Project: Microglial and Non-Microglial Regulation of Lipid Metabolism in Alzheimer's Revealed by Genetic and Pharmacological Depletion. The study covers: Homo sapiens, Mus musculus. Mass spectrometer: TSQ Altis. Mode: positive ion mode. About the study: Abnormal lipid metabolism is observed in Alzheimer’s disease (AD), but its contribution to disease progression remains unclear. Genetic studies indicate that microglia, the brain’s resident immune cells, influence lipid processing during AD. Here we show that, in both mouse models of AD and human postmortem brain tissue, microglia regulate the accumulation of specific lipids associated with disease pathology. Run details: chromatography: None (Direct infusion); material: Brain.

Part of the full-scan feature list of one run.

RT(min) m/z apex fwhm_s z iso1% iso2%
6.02 893.0 1.4e5 5 - - -
6.02 759.9 1.4e5 8 - - -
6.03 837.0 2.7e5 10 1 72 -
6.03 875.4 2.4e5 40 - - -
6.03 731.7 2.3e5 10 - - -
6.03 916.9 2.2e5 14 - - -
6.03 658.0 1.9e5 11 - - -
6.03 618.0 1.9e5 14 - - -
6.03 868.8 1.7e5 6 - - -
6.05 717.1 2.3e5 15 - - -
6.05 627.5 2.0e5 6 - - -
6.05 659.8 1.7e5 4 - - -
6.05 716.1 1.6e5 6 - - -
6.05 989.1 1.4e5 9 - - -
6.06 649.0 2.5e5 21 - - -
6.06 874.8 2.2e5 10 - - -
6.06 672.0 1.6e5 18 - - -
6.06 616.0 1.6e5 5 - - -
6.06 986.9 1.4e5 21 - - -
6.06 698.9 1.4e5 6 - - -
6.06 896.9 1.3e5 5 - - -
6.07 924.4 2.1e5 57 - - -
6.07 905.8 1.3e5 6 - - -
6.07 929.1 1.3e5 10 - - -
6.07 653.9 1.2e5 6 - - -
6.09 675.9 2.1e5 14 - - -
6.09 667.7 2.1e5 4 - - -
6.09 675.0 2.1e5 4 - - -
6.09 643.3 2.0e5 30 - - -
6.09 641.9 2.0e5 5 - - -
6.09 880.0 1.5e5 6 - - -
6.10 705.1 2.7e5 10 - - -
6.10 990.5 2.5e5 30 1 61 -
6.10 688.9 2.2e5 10 - - -
6.10 897.7 2.1e5 14 - - -
6.10 673.3 2.0e5 30 - - -
6.10 889.7 2.0e5 10 - - -
6.10 918.4 1.9e5 55 - - -
6.10 968.2 1.8e5 10 1 86 -
6.10 954.1 1.8e5 15 - - -
6.11 854.7 2.6e5 8 - - -
6.11 843.7 2.4e5 14 - - -
6.11 624.3 2.2e5 32 - - -
6.11 928.3 2.1e5 9 - - -
6.11 684.9 2.1e5 13 - - -
6.11 940.2 2.0e5 12 - - -
6.11 704.1 1.9e5 22 - - -
6.11 971.8 1.6e5 19 - - -
6.13 866.9 2.2e5 8 - - -
6.13 961.4 2.0e5 6 - - -
6.13 873.6 2.0e5 13 - - -
6.13 941.1 2.0e5 4 - - -
6.13 697.7 1.9e5 6 - - -
6.13 725.8 1.9e5 5 - - -
6.13 955.8 1.8e5 14 - - -
6.13 646.6 1.8e5 9 - - -
6.13 984.1 1.7e5 15 1 81 -
6.13 912.7 1.6e5 3 - - -
6.14 733.7 2.2e5 17 - - -
6.14 604.1 1.9e5 14 - - -
6.15 965.6 2.6e5 14 - - -
6.15 908.9 1.1e5 7 - - -
6.17 870.1 2.4e5 14 - - -
6.17 709.2 2.0e5 8 - - -
6.17 976.3 1.8e5 7 - - -
6.17 907.1 1.7e5 6 - - -
6.17 678.8 1.6e5 6 - - -
6.17 973.1 1.3e5 8 - - -
6.18 744.2 2.1e5 8 - - -
6.18 728.0 2.0e5 5 - - -
6.18 677.9 1.8e5 21 - - -
6.18 890.8 1.8e5 6 - - -
6.18 980.1 1.6e5 11 - - -
6.18 913.2 1.6e5 5 - - -
6.19 878.5 2.1e5 35 - - -
6.19 886.2 1.5e5 12 - - -
6.21 861.6 2.4e5 18 - - -
6.21 956.5 2.1e5 10 1 94 -
6.21 622.2 2.0e5 20 - - -
6.21 706.1 1.9e5 10 - - -
6.21 882.1 1.9e5 9 - - -
6.22 758.8 2.5e5 6 - - -
6.22 828.7 2.3e5 9 - - -
6.22 959.7 2.0e5 47 - - -
6.22 952.0 1.5e5 9 - - -
6.23 658.9 1.9e5 16 - - -
6.23 643.1 1.9e5 6 - - -
6.23 657.9 1.6e5 6 - - -
6.25 717.4 2.6e5 38 - - -
6.25 661.6 2.2e5 34 - - -
6.25 731.7 2.1e5 9 - - -
6.25 685.9 2.0e5 14 - - -
6.25 963.5 1.7e5 8 - - -
6.25 887.0 1.4e5 18 - - -
6.26 908.4 2.7e5 47 - - -
6.26 869.4 2.7e5 38 - - -
6.26 995.3 1.6e5 13 - - -
6.26 965.2 1.6e5 5 - - -
6.26 977.0 1.5e5 10 - - -
6.27 640.6 2.5e5 17 - - -
6.27 939.9 1.9e5 12 1 55 -
6.27 610.0 1.9e5 11 - - -
6.27 656.6 1.8e5 11 - - -
6.29 975.3 2.6e5 8 - - -
6.29 982.7 2.2e5 10 - - -
6.29 912.9 1.9e5 12 - - -
6.29 874.1 1.9e5 8 - - -
6.29 878.0 1.4e5 14 - - -
6.29 633.8 9.5e4 9 - - -
6.30 726.8 2.5e5 5 - - -
6.30 646.3 2.2e5 53 - - -
6.30 821.8 2.1e5 6 - - -
6.30 990.9 1.7e5 11 - - -
6.30 894.7 1.5e5 3 - - -
6.30 957.0 1.3e5 6 - - -
6.31 619.9 2.0e5 17 - - -
6.31 664.2 1.9e5 22 - - -
6.31 942.3 1.8e5 9 - - -
6.31 972.1 1.8e5 7 1 86 -
6.31 635.3 1.8e5 8 - - -
6.31 613.5 1.8e5 26 - - -
6.31 971.5 1.5e5 11 - - -
6.31 992.8 1.4e5 11 - - -
6.31 894.0 8.8e4 5 - - -
6.33 676.3 2.7e5 56 - - -
6.33 603.6 2.5e5 28 - - -
6.33 677.2 2.1e5 45 - - -
6.33 611.9 1.7e5 22 - - -
6.33 984.7 1.7e5 10 - - -
6.33 689.7 1.7e5 9 - - -
6.33 628.8 1.6e5 10 - - -
6.33 917.9 1.3e5 5 - - -
6.34 868.2 2.6e5 11 - - -
6.34 620.9 2.1e5 15 - - -
6.34 875.7 1.7e5 7 - - -
6.34 874.9 1.2e5 7 - - -
6.35 600.9 2.7e5 18 - - -
6.35 663.2 2.6e5 21 - - -
6.35 916.6 1.9e5 11 - - -
6.35 967.9 1.8e5 10 - - -
6.35 668.6 1.4e5 12 - - -
6.35 923.8 1.2e5 13 - - -
6.37 660.2 2.0e5 7 - - -
6.37 926.8 1.7e5 13 - - -
6.37 920.8 9.7e4 10 - - -
6.38 696.9 2.3e5 6 - - -
6.38 954.4 2.1e5 30 - - -
6.38 654.0 1.5e5 14 - - -
6.39 664.9 2.3e5 12 - - -
6.39 714.3 2.2e5 34 - - -
6.39 962.0 1.8e5 8 - - -
6.39 874.0 1.6e5 5 - - -
6.41 673.2 1.8e5 17 - - -
6.41 991.3 1.6e5 9 - - -
6.41 862.1 1.4e5 3 - - -
6.42 948.8 1.9e5 7 - - -
6.42 615.5 1.9e5 8 - - -
6.42 865.8 1.6e5 8 - - -
6.42 958.9 1.5e5 16 - - -
6.42 964.1 1.4e5 7 - - -
6.42 994.8 1.0e5 6 - - -
6.43 730.7 2.4e5 19 - - -
6.43 649.7 1.7e5 28 - - -
6.43 628.9 1.5e5 4 - - -
6.43 733.1 1.4e5 8 - - -
6.43 945.1 1.3e5 6 - - -
6.45 974.1 2.0e5 7 - - -
6.45 688.1 1.8e5 19 - - -
6.45 860.0 1.5e5 4 - - -
6.46 915.1 2.2e5 10 - - -
6.46 645.7 1.9e5 18 - - -
6.46 844.8 1.9e5 6 - - -
6.46 886.0 1.4e5 6 - - -
6.46 643.0 1.4e5 15 - - -
6.46 677.9 1.3e5 7 - - -
6.47 829.7 2.5e5 7 - - -
6.47 925.3 1.6e5 4 - - -
6.47 629.6 1.5e5 5 - - -
6.47 610.6 1.3e5 5 - - -
6.49 748.9 2.4e5 6 - - -
6.49 710.2 2.2e5 16 - - -
6.49 822.0 2.1e5 8 - - -
6.49 728.1 1.9e5 15 - - -
6.49 656.9 1.8e5 11 - - -
6.49 893.7 1.8e5 8 - - -
6.49 998.0 1.7e5 8 - - -
6.49 827.9 1.5e5 10 - - -
6.49 833.9 1.4e5 6 - - -
6.49 673.8 1.3e5 3 - - -
6.49 969.0 1.3e5 12 - - -
6.50 727.6 1.9e5 6 - - -
6.50 659.9 1.5e5 9 - - -
6.51 634.1 1.7e5 8 - - -
6.51 956.0 1.5e5 10 - - -
6.53 635.2 2.5e5 14 - - -
6.53 730.2 2.3e5 14 - - -
6.53 910.5 2.3e5 14 - - -
6.53 871.1 1.9e5 12 - - -
6.53 611.5 1.8e5 6 - - -
6.53 623.1 1.7e5 33 - - -
6.53 995.7 1.4e5 13 - - -
6.54 728.5 2.7e5 18 - - -
6.54 928.8 2.5e5 8 - - -
6.54 644.8 2.0e5 12 - - -
6.54 643.8 2.0e5 9 - - -
6.54 622.4 1.8e5 23 - - -
6.54 927.1 1.7e5 10 - - -
6.54 715.0 1.5e5 14 - - -
6.54 646.7 1.2e5 6 - - -
6.55 861.7 2.4e5 5 - - -
6.55 733.5 2.1e5 9 - - -
6.55 960.3 2.0e5 5 - - -
6.55 933.2 1.8e5 10 - - -
6.55 628.8 1.6e5 15 - - -
6.55 902.1 1.6e5 8 - - -
6.57 690.8 2.2e5 18 - - -
6.57 632.8 2.1e5 6 - - -
6.57 706.1 1.9e5 13 - - -
6.57 614.6 1.9e5 24 - - -
6.57 941.1 1.9e5 14 - - -
6.57 907.0 1.6e5 10 - - -
6.57 971.3 1.6e5 22 - - -
6.58 909.1 2.1e5 5 - - -
6.58 921.0 1.8e5 9 - - -
6.58 665.3 1.7e5 14 - - -
6.58 686.9 1.6e5 14 - - -
6.59 861.4 2.4e5 10 - - -
6.59 823.1 2.4e5 5 - - -
6.59 777.8 2.1e5 15 - - -
6.59 662.8 1.9e5 18 - - -
6.59 683.9 1.7e5 6 - - -
6.59 901.1 1.6e5 14 - - -
6.59 996.0 1.5e5 4 - - -
6.59 612.4 1.4e5 14 - - -
6.59 868.0 1.4e5 6 - - -
6.59 703.0 1.4e5 6 - - -
6.59 884.0 1.3e5 8 - - -
6.61 719.3 2.0e5 3 - - -
6.61 702.0 1.7e5 10 - - -
6.61 721.1 1.7e5 13 - - -
6.62 913.8 2.2e5 17 - - -
6.62 646.5 1.9e5 17 - - -
6.62 917.7 1.8e5 13 - - -
6.62 999.4 1.5e5 25 - - -
6.62 686.0 1.4e5 6 - - -
6.62 688.0 1.3e5 10 - - -
6.63 612.9 1.6e5 23 - - -
6.63 957.2 1.3e5 14 - - -
6.65 973.7 1.7e5 14 1 87 -
6.65 610.8 1.6e5 8 - - -
6.65 717.9 1.6e5 5 - - -
6.65 699.1 1.6e5 3 - - -
6.65 963.7 1.4e5 6 - - -
6.65 915.9 1.1e5 6 - - -
6.66 890.2 2.3e5 5 - - -
6.66 869.6 1.8e5 10 - - -
6.66 847.7 1.8e5 10 - - -
6.66 984.1 1.6e5 9 - - -
6.67 908.5 2.3e5 24 - - -
6.67 872.7 2.1e5 8 - - -
6.67 820.1 2.0e5 4 - - -
6.67 978.8 1.9e5 9 - - -
6.67 749.8 1.9e5 17 - - -
6.67 697.6 1.9e5 8 - - -
6.67 602.9 1.7e5 12 - - -
6.67 672.9 1.4e5 10 - - -
6.69 778.3 2.7e5 8 - - -
6.69 730.2 2.5e5 3 - - -
6.69 972.1 1.8e5 24 - - -
6.69 944.1 1.8e5 8 - - -
6.69 836.8 1.7e5 11 - - -
6.69 912.9 1.5e5 14 - - -
6.69 968.1 1.4e5 8 - - -
6.69 988.1 1.3e5 16 - - -
6.69 994.8 1.3e5 13 - - -
6.70 707.2 2.1e5 18 - - -
6.70 718.2 1.5e5 3 - - -
6.70 985.2 1.4e5 20 - - -
6.71 891.8 1.8e5 7 - - -
6.71 926.7 1.8e5 23 - - -
6.71 612.3 1.7e5 5 - - -
6.71 676.8 1.7e5 7 - - -
6.71 905.6 1.6e5 7 - - -
6.71 667.7 1.6e5 5 - - -
6.71 731.7 1.4e5 4 - - -
6.71 939.8 1.4e5 13 - - -
6.73 729.1 2.1e5 22 - - -
6.73 909.6 1.9e5 11 - - -
6.73 613.9 1.6e5 10 - - -
6.73 923.9 1.4e5 6 - - -
6.73 885.0 1.2e5 9 - - -
6.74 641.6 2.3e5 23 - - -
6.74 632.1 2.1e5 10 - - -
6.74 961.3 2.1e5 14 - - -
6.74 873.8 1.9e5 6 - - -
6.74 613.0 1.5e5 3 - - -
6.74 949.9 1.5e5 17 - - -
6.74 953.8 1.4e5 3 - - -
6.74 779.0 1.4e5 6 - - -
6.74 993.2 1.1e5 11 - - -
6.75 697.6 2.3e5 5 - - -
6.75 630.6 2.1e5 22 - - -
6.75 677.5 1.9e5 20 - - -
6.75 632.9 1.8e5 6 - - -
6.75 973.2 1.6e5 14 1 95 -
6.77 748.9 2.3e5 6 - - -
6.77 629.7 2.0e5 11 - - -
6.77 716.7 1.7e5 24 - - -
6.77 757.0 1.7e5 10 - - -
6.77 887.2 1.7e5 6 - - -
6.77 922.3 1.6e5 3 - - -
6.78 903.0 2.2e5 7 - - -
6.78 630.2 2.2e5 10 - - -
6.78 900.8 1.9e5 14 - - -
6.78 894.1 1.7e5 11 1 84 -
6.78 827.1 1.5e5 10 - - -
6.78 721.0 1.5e5 10 - - -
6.78 967.1 1.4e5 4 - - -
6.79 601.7 2.0e5 11 - - -
6.79 617.8 2.0e5 6 - - -
6.79 703.7 2.0e5 5 - - -
6.79 908.9 1.8e5 10 - - -
6.79 956.9 1.2e5 10 - - -
6.81 751.0 1.8e5 10 - - -
6.81 655.2 1.8e5 10 - - -
6.81 643.7 1.7e5 8 - - -
6.81 623.0 1.7e5 10 - - -
6.81 877.8 1.2e5 10 - - -
6.82 640.2 2.3e5 16 - - -
6.82 970.3 1.6e5 12 - - -
6.82 907.1 1.6e5 6 - - -
6.82 857.0 1.5e5 10 - - -
6.82 874.8 1.3e5 7 - - -
6.82 916.9 1.2e5 14 - - -
6.85 967.5 2.1e5 38 - - -
6.85 703.4 2.0e5 18 - - -
6.85 913.8 1.9e5 6 - - -
6.85 899.3 1.9e5 9 - - -
6.85 654.0 1.8e5 5 - - -
6.85 612.7 1.6e5 6 - - -
6.85 939.0 1.5e5 6 - - -
6.85 625.8 1.4e5 7 - - -
6.86 889.0 2.2e5 6 - - -
6.86 690.1 1.3e5 6 - - -
6.87 952.6 2.1e5 11 - - -
6.87 658.1 1.8e5 17 - - -
6.87 927.2 1.3e5 6 - - -
6.89 662.9 2.0e5 13 - - -
6.90 913.0 1.1e5 4 - - -
6.91 936.4 2.7e5 19 - - -
6.91 664.5 1.9e5 29 - - -
6.91 904.6 1.7e5 4 - - -
6.91 644.0 1.4e5 6 - - -
6.93 876.9 2.2e5 15 - - -
6.94 668.5 1.9e5 10 - - -
